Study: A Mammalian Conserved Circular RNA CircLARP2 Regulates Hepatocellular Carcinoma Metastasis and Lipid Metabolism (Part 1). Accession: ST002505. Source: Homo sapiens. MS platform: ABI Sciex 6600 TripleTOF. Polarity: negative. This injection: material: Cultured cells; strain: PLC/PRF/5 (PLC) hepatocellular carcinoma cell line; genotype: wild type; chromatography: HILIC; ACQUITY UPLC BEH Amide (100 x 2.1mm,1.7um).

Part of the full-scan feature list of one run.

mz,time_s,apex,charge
488.8964,403,1.4e5,-
720.4854,405,3.2e5,1
610.4480,408,1.7e5,1
817.5062,411,5.4e5,1
829.4914,412,1.4e5,1
885.4934,412,9.8e4,1
588.3671,414,1.1e5,1
520.3792,415,5.6e5,1
1340.7746,417,3.5e5,1
866.5591,417,9.6e4,1
1408.7634,417,9.6e4,1
805.4924,418,4.5e5,1
564.3464,418,1.8e5,1
868.5252,422,1.9e5,-
1431.7899,422,1.3e5,1
459.3290,423,1.3e5,1
705.5219,424,9.2e5,1
855.5066,424,7.9e5,1
645.5001,424,2.4e5,1
1372.8009,424,1.2e5,1
923.4947,424,1.1e5,1
396.3497,425,4.4e5,1
1137.6951,425,1.7e5,1
773.5098,425,1.6e5,1
422.3656,426,9.2e5,1
490.3533,426,2.3e5,1
841.4978,426,1.1e5,1
867.5218,427,3.0e5,-
442.8958,427,9.9e4,-
888.5617,428,2.2e5,1
843.5218,428,1.7e5,-
956.5491,428,1.3e5,1
760.5527,428,1.2e5,1
901.5499,428,1.2e5,1
818.5584,429,1.4e5,1
778.5057,429,1.0e5,1
824.5335,432,1.9e5,1
844.5248,432,1.0e5,1
763.5638,433,9.4e5,1
831.5526,433,1.9e5,1
703.5426,433,1.6e5,1
780.5207,434,2.8e5,1
708.4853,434,1.4e5,1
1243.7216,435,2.4e5,1
1311.7088,435,9.8e4,1
927.5403,437,1.1e5,-
796.5169,439,9.8e5,1
717.4744,439,2.4e5,1
731.5378,440,4.6e5,1
1438.7725,440,3.6e5,1
864.5046,440,1.7e5,1
799.5252,440,1.5e5,-
1506.7600,440,1.4e5,1
745.4730,440,1.0e5,-
736.4965,440,9.9e4,-
923.4956,441,2.4e5,1
680.4900,441,1.6e5,1
991.4834,441,1.1e5,-
671.5163,441,1.1e5,1
735.5330,442,6.1e5,1
769.5054,442,2.4e5,-
675.5110,443,1.4e5,1
803.5212,443,1.3e5,-
690.4534,444,4.9e5,1
732.5204,444,1.7e5,1
804.5224,444,1.3e5,1
758.4417,445,1.3e5,1
1167.7051,446,7.6e5,1
861.4933,446,1.8e5,-
1442.8066,446,1.6e5,1
1235.6929,446,1.4e5,1
1269.7373,448,4.6e5,1
1516.8433,448,3.8e5,1
1159.6462,448,2.3e5,1
778.5280,448,1.2e5,1
1337.7259,449,1.7e5,1
763.5162,449,1.2e5,-
454.3922,449,1.2e5,-
840.5041,449,1.1e5,-
712.4953,449,9.8e4,-
949.5140,450,5.0e5,1
824.5356,450,4.2e5,1
1017.5001,450,2.3e5,1
664.4227,450,1.5e5,1
694.4323,450,1.2e5,-
1223.7313,450,1.1e5,1
939.4805,450,9.8e4,-
734.5004,451,3.1e5,-
1082.6539,451,2.7e5,1
890.5201,451,2.5e5,1
1081.6676,451,1.6e5,-
1085.4856,451,1.4e5,-
1079.4684,451,1.1e5,-
872.5489,451,1.0e5,-
955.4961,452,4.4e5,1
706.5051,452,2.9e5,1
1023.4844,452,2.2e5,-
1011.4803,452,1.2e5,-
843.5074,453,2.1e5,-
1035.6632,453,1.1e5,1
879.4779,453,9.6e4,-
652.4582,454,7.9e5,1
678.4744,454,4.5e5,1
894.5844,454,1.6e5,-
735.5035,454,1.3e5,-
720.4454,454,1.1e5,-
618.4524,454,9.9e4,-
1370.7847,455,5.0e5,1
743.4898,455,3.9e5,1
1484.7472,455,3.3e5,1
1108.6278,455,2.9e5,1
592.4368,455,1.8e5,1
897.5235,455,1.7e5,-
780.4847,455,1.4e5,-
862.4975,455,1.3e5,-
1355.2902,456,1.3e6,1
794.5105,456,1.2e6,1
793.5058,456,1.2e6,-
701.5262,456,6.1e5,1
994.6346,456,4.4e5,1
756.5212,456,3.0e5,1
1438.7538,456,2.7e5,1
1506.7392,456,2.5e5,-
401.0790,456,1.8e5,-
1030.6131,456,1.3e5,1
1490.7652,457,1.0e6,1
1388.7826,457,6.3e5,2
1423.2786,457,4.6e5,1
829.5360,457,3.5e5,1
1456.7705,457,2.6e5,2
1558.7502,457,2.3e5,1
1412.7491,457,2.1e5,1
1431.2686,457,1.4e5,-
311.0208,457,1.2e5,-
770.5038,458,2.5e5,-
1491.2659,458,2.1e5,-
1552.7334,458,2.1e5,1
877.4801,458,1.9e5,1
708.4642,458,1.6e5,-
721.4960,458,1.1e5,-
887.5090,459,1.2e6,1
794.5583,459,5.4e5,1
956.5634,459,2.2e5,1
1024.4866,459,2.0e5,-
1017.4676,459,1.8e5,1
866.5194,459,1.5e5,-
734.5381,459,1.1e5,-
949.4751,460,2.1e5,-
1091.4718,460,1.1e5,-
793.5739,460,1.0e5,-
719.4898,462,7.1e5,1
922.5635,462,5.5e5,1
1516.8422,462,5.4e5,1
1167.7044,463,9.8e5,1
1235.6859,463,2.2e5,1
787.4790,463,9.9e4,-
1219.6970,464,1.3e6,1
256.9559,464,4.1e5,-
760.5168,464,3.9e5,-
446.3777,464,3.8e5,1
1107.6838,464,2.3e5,1
1209.6680,464,1.4e5,-
1287.6834,465,5.2e5,1
1211.6367,465,2.5e5,-
1061.6785,465,2.1e5,1
1355.6727,465,1.9e5,-
1053.4593,465,1.9e5,-
1281.6675,465,1.5e5,-
1349.6526,465,1.1e5,-
920.5983,466,3.5e5,1
874.5931,466,2.2e5,1
778.4996,466,1.8e5,1
666.4531,467,4.3e5,1
744.5216,467,3.0e5,-
1495.0607,467,2.1e5,1
845.4852,467,2.1e5,-
803.4989,467,2.1e5,1
871.4863,467,1.6e5,1
236.1056,467,1.4e5,-
818.5731,467,1.4e5,-
233.1549,467,1.1e5,-
1598.0385,467,1.1e5,-
734.4780,468,1.1e6,1
849.4954,468,9.9e5,1
1462.0626,468,9.8e5,1
917.4833,468,7.2e5,1
985.4705,468,4.0e5,1
1530.0482,468,3.8e5,1
1380.8057,468,2.5e5,1
991.4870,468,2.4e5,1
864.4617,468,2.2e5,1
933.4560,468,1.6e5,-
901.5055,468,1.5e5,1
709.5085,469,7.6e5,1
923.5000,469,7.0e5,1
777.4964,469,4.2e5,-
1020.6516,469,4.1e5,1
736.5268,469,3.9e5,-
1134.6455,469,3.1e5,1
766.5270,469,2.9e5,1
